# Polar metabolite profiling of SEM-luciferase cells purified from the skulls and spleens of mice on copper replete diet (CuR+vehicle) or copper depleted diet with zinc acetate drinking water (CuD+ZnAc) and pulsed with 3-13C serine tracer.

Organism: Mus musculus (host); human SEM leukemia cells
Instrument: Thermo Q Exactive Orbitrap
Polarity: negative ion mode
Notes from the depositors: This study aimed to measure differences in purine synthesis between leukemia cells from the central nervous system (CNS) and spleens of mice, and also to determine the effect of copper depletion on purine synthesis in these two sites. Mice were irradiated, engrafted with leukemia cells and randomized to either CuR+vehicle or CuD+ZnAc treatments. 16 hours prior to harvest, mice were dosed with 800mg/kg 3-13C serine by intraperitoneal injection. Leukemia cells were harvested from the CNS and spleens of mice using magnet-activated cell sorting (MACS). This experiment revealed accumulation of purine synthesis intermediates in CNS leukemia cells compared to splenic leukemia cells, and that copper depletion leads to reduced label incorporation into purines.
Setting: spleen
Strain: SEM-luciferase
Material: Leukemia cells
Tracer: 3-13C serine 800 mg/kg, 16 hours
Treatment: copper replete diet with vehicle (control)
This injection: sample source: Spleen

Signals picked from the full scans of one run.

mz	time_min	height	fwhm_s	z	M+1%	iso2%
142.999	7.77	5.7e7	10	1	5	-
129.020	7.77	2.5e7	11	-	-	-
175.017	7.77	8.7e6	8	-	-	-
323.063	7.77	4.9e6	37	1	21	-
105.020	7.77	4.8e6	69	-	-	-
165.041	7.79	2.9e8	6	1	6	-
226.997	7.79	1.3e8	17	1	7	31
208.986	7.79	2.7e7	42	1	9	36
168.013	7.79	1.4e7	7	-	-	-
549.176	7.79	9.7e6	18	-	-	-
195.052	7.81	5.9e7	10	1	7	2
96.970	7.81	1.5e7	21	-	-	-
175.018	7.82	8.3e6	17	-	-	-
369.086	7.82	6.2e6	10	1	14	51
226.013	7.82	5.5e6	50	1	10	41
365.055	7.82	4.7e6	19	1	15	-
339.075	7.84	3.0e7	10	1	12	29
338.079	7.84	7.4e6	10	-	-	-
88.041	7.86	1.5e7	5	-	-	-
588.177	7.86	5.1e6	14	1	27	-
422.145	7.86	5.0e6	8	1	14	-
115.004	7.88	2.3e7	7	-	-	-
96.970	7.90	1.9e7	7	-	-	-
98.967	7.90	7.4e6	22	-	-	-
432.129	7.90	6.1e6	19	-	-	-
331.073	7.92	1.7e8	30	1	13	4
255.993	7.92	2.0e7	10	1	10	4
272.090	7.92	1.4e7	29	-	-	-
349.060	7.92	7.7e6	18	1	13	-
168.013	7.94	4.9e7	9	1	7	5
212.003	7.94	7.6e6	16	-	-	-
171.007	7.96	9.6e6	15	-	-	-
265.057	7.96	5.0e6	14	1	10	-
88.041	7.98	2.5e7	14	1	4	-
135.030	7.98	1.6e7	9	-	-	-
318.097	7.98	7.7e6	14	1	13	-
346.057	8.03	1.1e8	10	1	16	5
257.982	8.05	7.2e6	24	1	18	19
245.031	8.07	8.5e6	15	1	13	-
381.112	8.07	6.4e6	10	1	20	-
146.046	8.07	5.6e6	19	1	9	-
540.055	8.07	5.2e6	10	1	28	-
191.020	8.09	4.4e7	21	-	-	-
129.020	8.09	2.0e7	9	-	-	-
471.072	8.09	1.6e7	8	1	16	-
522.089	8.09	1.4e7	13	1	27	8
94.981	8.09	6.9e6	17	-	-	-
145.062	8.11	4.2e7	9	1	6	-
662.105	8.11	9.7e6	10	1	29	-
375.039	8.11	7.3e6	8	-	-	-
838.142	8.11	6.9e6	14	1	43	-
787.123	8.11	6.5e6	10	1	31	-
367.053	8.13	3.5e7	14	1	13	-
456.088	8.13	2.6e7	19	-	-	-
119.035	8.13	4.8e6	14	-	-	-
271.005	8.15	9.9e6	17	-	-	-
124.008	8.17	5.4e8	15	1	2	4
300.040	8.19	1.7e8	17	1	8	-
249.023	8.19	4.1e7	13	1	7	8
87.009	8.19	2.7e7	5	-	-	-
175.017	8.21	6.1e7	8	-	-	-
175.014	8.21	2.2e7	23	-	-	-
499.053	8.21	2.0e7	9	1	16	15
624.070	8.21	6.0e6	11	-	-	-
175.012	8.23	1.3e7	8	-	-	-
71.014	8.23	7.3e6	11	-	-	-
457.091	8.24	4.8e6	22	-	-	-
87.009	8.26	3.4e7	5	1	4	-
175.088	8.28	2.0e7	10	-	-	-
175.040	8.28	1.0e7	29	-	-	-
302.036	8.28	6.6e6	17	-	-	-
175.025	8.32	1.0e10	14	1	7	1
115.004	8.32	2.1e8	30	-	-	-
212.999	8.32	5.0e6	29	-	-	-
113.025	8.34	1.5e7	32	-	-	-
353.063	8.34	9.6e6	26	-	-	-
351.058	8.36	3.4e8	27	-	-	-
174.964	8.36	2.2e7	15	-	-	-
211.002	8.38	1.5e7	29	-	-	-
175.043	8.38	6.2e6	19	-	-	-
322.022	8.40	8.3e6	30	-	-	-
71.014	8.40	7.5e6	9	-	-	-
175.025	8.42	1.0e10	10	-	-	-
174.018	8.42	3.1e7	34	-	-	-
359.044	8.42	2.5e7	50	-	-	-
454.158	8.42	1.3e7	22	1	27	-
116.007	8.42	1.0e7	31	-	-	-
178.032	8.42	9.7e6	29	-	-	-
352.062	8.43	4.5e7	29	-	-	-
175.032	8.45	3.6e7	31	-	-	-
174.962	8.45	2.1e7	8	-	-	-
174.995	8.45	7.0e6	9	-	-	-
87.009	8.47	3.3e7	5	-	-	-
358.048	8.49	7.6e6	45	-	-	-
87.009	8.53	4.0e7	6	-	-	-
373.040	8.53	2.5e7	21	1	18	-
127.004	8.53	2.4e7	35	1	8	-
111.009	8.53	8.6e6	56	-	-	-
157.015	8.53	4.7e6	13	-	-	-
112.988	8.55	1.1e7	39	-	-	-
71.014	8.55	7.1e6	13	-	-	-
175.048	8.55	5.6e6	13	-	-	-
324.095	8.55	5.3e6	11	-	-	-
124.008	8.57	7.1e7	11	-	-	-
175.089	8.57	1.4e7	9	-	-	-
174.965	8.59	1.3e7	11	-	-	-
505.064	8.59	1.3e7	10	1	22	-
681.100	8.61	1.6e7	9	1	27	-
344.007	8.61	6.7e6	13	-	-	-
406.010	8.63	1.1e7	10	1	17	-
146.039	8.63	5.1e6	13	-	-	-
489.087	8.63	5.0e6	10	1	26	-
164.012	8.64	7.0e7	11	2	12	-
329.032	8.64	3.7e7	13	1	14	-
534.124	8.64	3.2e7	11	1	21	6
154.999	8.64	1.9e7	23	-	-	-
229.977	8.64	9.3e6	11	-	-	-
157.015	8.64	5.6e6	34	-	-	-
652.119	8.64	5.0e6	9	1	39	-
313.054	8.66	6.4e7	15	1	20	14
476.085	8.66	1.8e7	10	1	23	-
291.084	8.66	1.2e7	14	-	-	-
368.057	8.66	5.9e6	29	-	-	-
146.046	8.68	1.1e9	13	1	6	1
182.010	8.68	1.0e7	14	-	-	-
344.061	8.68	4.7e6	11	-	-	-
102.056	8.70	7.0e7	13	1	5	-
74.025	8.70	1.1e7	8	-	-	-
157.022	8.70	6.6e6	10	-	-	-
128.036	8.72	1.6e8	21	1	6	1
156.023	8.72	4.2e7	13	2	15	-
129.020	8.72	3.2e7	16	-	-	-
138.020	8.72	1.0e7	15	-	-	-
277.057	8.72	8.7e6	34	-	-	-
146.052	8.72	7.2e6	13	-	-	-
358.092	8.72	6.2e6	14	-	-	-
146.051	8.72	5.3e6	13	-	-	-
367.053	8.74	3.5e7	43	-	-	-
101.025	8.74	1.5e7	15	-	-	-
329.113	8.74	1.0e7	9	1	14	-
104.036	8.74	7.1e6	16	-	-	-
505.146	8.74	6.0e6	9	1	21	-
146.042	8.74	5.5e6	5	-	-	-
390.082	8.76	2.5e7	15	1	16	-
168.044	8.76	8.6e6	15	-	-	-
385.064	8.76	6.9e6	56	-	-	-
573.150	8.76	6.5e6	9	1	23	-
96.970	8.78	1.3e7	31	-	-	-
182.059	8.78	1.3e7	21	-	-	-
94.981	8.78	9.8e6	24	-	-	-
244.060	8.78	8.0e6	25	-	-	-
214.049	8.80	9.7e7	13	1	8	2
160.062	8.82	1.4e7	6	1	7	-
174.041	8.84	2.3e7	13	1	7	-
127.004	8.85	1.2e7	15	-	-	-
491.130	8.85	5.1e6	9	-	-	-
106.996	8.87	1.7e7	35	-	-	-
160.062	8.87	1.5e7	7	1	6	-
123.999	8.87	1.3e7	21	-	-	-
88.041	8.87	8.6e6	18	-	-	-
132.031	8.89	3.1e8	13	1	4	1
174.089	8.89	1.4e7	16	-	-	-
686.127	8.89	1.1e7	15	-	-	-
131.083	8.93	1.6e7	15	1	6	-
426.957	8.95	5.7e6	27	-	-	-
503.056	8.97	4.7e8	16	1	21	7
153.997	8.97	4.3e8	18	1	6	5
251.024	8.97	2.5e7	16	2	26	-
123.999	8.97	1.4e7	8	1	8	-
343.996	8.97	9.4e6	15	1	11	-
300.050	8.97	9.2e6	16	1	14	-
395.970	8.97	5.9e6	109	-	-	-
304.062	8.99	3.9e8	16	1	12	4
435.080	8.99	1.5e7	16	-	-	-
375.039	8.99	9.3e6	33	-	-	-
525.038	8.99	5.0e6	17	1	28	-
307.066	9.01	6.1e6	14	-	-	-
257.982	9.03	7.2e6	105	-	-	-
347.040	9.04	2.4e7	11	-	-	-
675.074	9.04	2.1e7	9	1	25	11
175.995	9.04	1.6e7	11	2	14	-
171.007	9.06	1.9e8	14	1	4	-
343.021	9.08	1.4e7	10	1	7	5
75.009	9.08	1.3e7	9	-	-	-
176.994	9.08	8.8e6	14	2	21	-
352.998	9.10	3.3e7	14	1	9	58
356.994	9.10	1.2e7	14	1	12	-
94.981	9.12	1.1e7	11	-	-	-
177.993	9.12	5.7e6	11	2	16	-
363.035	9.14	1.1e7	16	1	13	-
135.030	9.16	1.1e7	6	-	-	-
106.996	9.18	1.9e7	16	-	-	-
429.060	9.20	1.5e7	14	1	13	3
348.002	9.20	7.7e6	14	1	13	-
426.024	9.25	1.8e8	15	1	16	6
134.048	9.25	8.2e6	26	1	12	-
96.970	9.25	7.6e6	17	-	-	-
290.969	9.25	5.9e6	14	-	-	-
346.057	9.27	2.5e7	14	1	16	5
339.058	9.27	8.4e6	15	-	-	-
323.030	9.29	4.0e7	15	1	12	2
111.009	9.29	2.0e7	11	-	-	-
117.020	9.31	3.1e7	6	1	4	-
99.009	9.31	1.0e7	16	-	-	-
515.057	9.33	5.2e6	13	1	21	6
277.944	9.35	2.4e7	17	1	9	8
127.004	9.35	8.2e6	10	-	-	-
99.009	9.37	1.2e7	5	-	-	-
135.030	9.37	1.2e7	14	-	-	-
145.015	9.37	9.6e6	39	-	-	-
85.030	9.37	8.1e6	26	1	5	-
391.034	9.39	4.2e7	16	1	14	-
101.025	9.39	1.9e7	24	-	-	-
390.038	9.39	1.1e7	16	-	-	-
213.982	9.39	5.1e6	58	-	-	-
191.020	9.41	1.6e8	28	1	7	1
302.534	9.41	5.9e7	15	2	21	-
409.045	9.41	4.9e7	15	1	14	3
87.009	9.41	4.0e7	16	1	3	-
427.055	9.41	1.7e7	14	1	14	-
165.041	9.41	1.3e7	28	1	7	-
408.049	9.41	1.2e7	15	-	-	-
361.019	9.41	6.8e6	10	1	10	-
147.030	9.43	1.5e8	25	-	-	-
606.077	9.43	1.4e8	15	1	20	5
129.020	9.43	1.3e8	25	-	-	-
209.031	9.43	2.9e7	22	1	7	-
111.009	9.43	2.4e7	19	-	-	-
383.048	9.43	1.9e7	22	-	-	-
401.059	9.43	1.4e7	21	1	16	-
273.039	9.43	4.9e6	14	1	9	-
140.012	9.45	2.4e7	3	-	-	-
419.070	9.45	5.6e6	16	1	15	-
148.034	9.48	8.9e6	24	-	-	-
130.023	9.48	7.0e6	25	-	-	-
613.144	9.48	5.7e6	14	1	25	10
87.009	9.50	3.8e7	10	-	-	-
94.981	9.54	1.0e7	11	-	-	-
539.069	9.54	6.2e6	13	1	30	-
341.074	9.54	5.4e6	31	-	-	-
106.996	9.56	1.5e7	11	-	-	-
145.015	9.56	1.1e7	9	-	-	-
127.004	9.56	7.5e6	48	-	-	-
96.970	9.56	5.5e6	7	-	-	-
347.041	9.60	1.4e8	15	1	15	4
488.061	9.60	3.5e7	11	1	19	5
173.017	9.60	1.4e7	14	-	-	-
303.014	9.60	5.6e6	14	1	9	-
140.012	9.62	3.7e8	16	1	3	1
281.032	9.62	1.0e8	13	1	7	2
422.052	9.62	5.7e6	10	1	15	-
267.074	9.62	5.5e6	14	1	19	-
704.094	9.62	5.2e6	9	1	22	7
101.025	9.66	1.3e7	8	-	-	-
75.009	9.66	1.1e7	6	-	-	-
105.020	9.66	1.0e7	9	1	4	-
145.015	9.68	1.2e7	11	-	-	-
78.959	9.71	2.5e7	15	-	-	-
163.025	9.71	2.4e7	14	1	5	-
207.015	9.71	2.1e7	14	1	8	2
75.009	9.71	1.2e7	9	-	-	-
105.020	9.71	1.2e7	21	1	4	-
135.030	9.73	1.2e7	21	-	-	-
219.979	9.73	7.8e6	19	-	-	-
237.989	9.75	5.6e7	11	1	4	2
407.029	9.75	2.0e7	11	1	13	3
101.025	9.75	1.2e7	13	-	-	-
425.040	9.75	7.0e6	9	1	12	-
406.033	9.75	4.9e6	11	-	-	-
96.970	9.77	1.7e8	6	-	-	-
445.018	9.77	1.5e7	9	1	19	6
423.024	9.77	1.2e7	9	1	14	-
335.967	9.77	6.4e6	11	-	-	-
245.972	9.79	1.1e7	11	1	7	4
176.936	9.81	5.9e7	7	-	-	-
96.970	9.87	2.0e8	16	1	0	1
175.025	9.87	9.6e7	16	-	-	-
194.947	9.87	7.9e7	14	-	-	-
176.936	9.87	6.4e7	6	-	-	-
106.996	9.87	1.8e7	17	-	-	-
292.924	9.87	1.5e7	13	-	-	-
322.046	9.90	9.1e6	14	1	13	-
216.929	9.90	5.0e6	20	-	-	-
259.023	9.96	6.9e6	25	1	9	-
333.060	9.96	5.7e6	13	1	14	-
111.009	9.98	8.3e6	8	-	-	-
129.020	10.00	1.9e7	9	-	-	-
333.028	10.00	7.8e6	16	1	13	-
101.025	10.02	8.1e6	8	-	-	-
480.984	10.02	7.7e6	16	1	17	-
179.057	10.04	5.0e7	13	1	7	1
94.981	10.04	9.0e6	13	-	-	-
133.015	10.06	4.0e8	16	1	5	1
275.022	10.06	5.3e7	10	1	9	2
115.004	10.06	4.1e7	14	1	5	1
274.026	10.06	1.3e7	10	-	-	-
135.030	10.08	1.3e7	18	-	-	-
96.970	10.12	6.1e7	5	-	-	-
175.025	10.13	7.5e7	6	-	-	-
445.055	10.15	5.0e7	13	1	15	-
106.996	10.19	1.8e7	12	-	-	-
111.009	10.19	9.5e6	24	-	-	-
101.025	10.19	7.1e6	10	-	-	-
175.025	10.23	6.9e7	10	-	-	-
349.023	10.23	1.7e7	23	1	12	-
94.981	10.25	9.8e6	13	-	-	-
106.996	10.27	2.0e7	5	-	-	-
94.981	10.31	8.9e6	13	-	-	-
140.012	10.35	1.3e7	17	-	-	-
135.030	10.36	2.4e8	17	-	-	-
423.024	10.36	1.3e8	18	1	15	3
422.028	10.36	3.3e7	20	-	-	-
78.959	10.36	1.6e7	9	-	-	-
123.999	10.36	1.1e7	16	-	-	-
101.025	10.36	6.7e6	11	-	-	-
505.990	10.38	3.3e8	15	1	16	6
207.015	10.38	5.3e7	17	1	7	-
527.973	10.38	4.7e6	20	1	15	-
263.476	10.40	6.8e6	16	2	20	-
426.024	10.42	8.5e7	15	1	15	5
78.959	10.42	1.5e7	10	-	-	-
136.034	10.42	1.1e7	11	-	-	-
565.051	10.50	8.3e7	14	1	19	5
261.949	10.50	4.4e7	16	1	8	8
282.021	10.50	1.7e7	14	2	18	-
128.036	10.52	2.2e7	125	-	-	-
153.997	10.59	8.8e7	25	-	-	-
101.025	10.59	5.3e6	9	-	-	-
402.997	10.61	4.7e7	15	1	11	3
363.039	10.61	4.9e6	25	-	-	-
362.052	10.63	1.6e7	14	1	14	4
241.013	10.63	5.3e6	14	1	8	-
106.996	10.69	2.4e7	10	-	-	-
123.999	10.69	1.2e7	12	-	-	-
132.031	10.71	1.9e7	13	1	5	-
175.036	10.71	1.7e7	14	1	6	-
101.025	10.71	6.0e6	10	-	-	-
134.048	10.75	8.4e6	8	-	-	-
140.012	10.77	6.7e6	16	-	-	-
259.023	10.81	1.3e7	14	1	9	2
129.020	10.84	8.6e6	14	-	-	-
134.048	10.88	8.4e6	12	-	-	-
118.999	10.92	1.4e7	15	1	4	-
101.025	10.94	5.4e6	8	-	-	-
184.986	11.00	1.9e7	17	1	3	1
101.025	11.00	5.0e6	6	-	-	-
140.012	11.04	5.1e6	6	-	-	-
402.013	11.06	1.6e7	14	1	11	3
153.997	11.09	1.3e8	30	-	-	-
129.020	11.09	8.5e6	10	-	-	-
106.996	11.11	3.0e7	27	-	-	-
123.999	11.13	1.6e7	37	-	-	-
198.004	11.13	8.5e6	57	-	-	-
129.020	11.17	8.1e6	8	-	-	-
88.988	11.19	2.1e7	5	-	-	-
267.037	11.19	5.4e6	16	1	11	4
94.981	11.25	1.1e7	66	-	-	-
134.048	11.25	6.7e6	10	-	-	-
209.031	11.27	1.3e7	17	-	-	-
129.020	11.29	7.0e6	10	-	-	-
175.025	11.31	6.9e7	51	-	-	-
165.041	11.31	2.2e7	14	1	6	1
307.013	11.33	6.8e6	14	1	10	2
371.540	11.33	6.8e6	14	2	26	-
744.089	11.33	5.4e6	13	1	29	11
220.940	11.36	9.1e6	12	1	5	4
88.988	11.38	1.1e8	10	1	2	1
175.025	11.42	5.1e7	7	-	-	-
611.149	11.50	2.2e7	12	1	29	11
166.976	11.50	1.2e7	14	1	3	-
305.070	11.52	9.1e6	13	2	31	-
409.045	11.52	5.0e6	21	1	16	5
153.997	11.56	1.4e8	13	-	-	-
264.943	11.56	7.6e6	9	1	4	5
134.048	11.56	5.9e6	61	-	-	-
96.960	11.61	2.7e7	13	-	-	-
78.959	11.61	4.9e6	18	-	-	-
482.963	11.63	1.1e8	14	1	11	4
175.025	11.63	3.1e7	6	-	-	-
402.997	11.63	2.4e7	13	1	10	3
194.928	11.63	1.1e7	9	-	-	-
153.997	11.65	1.7e8	6	-	-	-
155.993	11.67	7.8e6	65	-	-	-
154.015	11.69	3.7e7	12	1	7	1
216.016	11.69	1.3e7	13	1	9	-
123.009	11.71	6.3e6	13	1	8	-
124.017	11.71	5.1e6	13	1	8	-
442.019	11.73	1.7e7	14	1	14	5
88.988	11.77	6.7e6	20	-	-	-
96.960	11.79	9.2e6	19	-	-	-
110.991	11.83	1.2e7	7	-	-	-
129.020	11.85	9.8e6	10	-	-	-
96.970	11.85	6.0e6	53	-	-	-
191.020	11.87	1.8e8	19	1	7	1
173.010	11.87	1.1e7	22	-	-	-
111.009	11.88	1.3e7	21	1	8	-
391.034	11.88	4.6e6	28	-	-	-
481.979	11.92	3.0e7	13	1	13	4
264.953	11.92	2.3e7	23	1	4	-
338.990	11.92	1.8e7	17	1	9	-
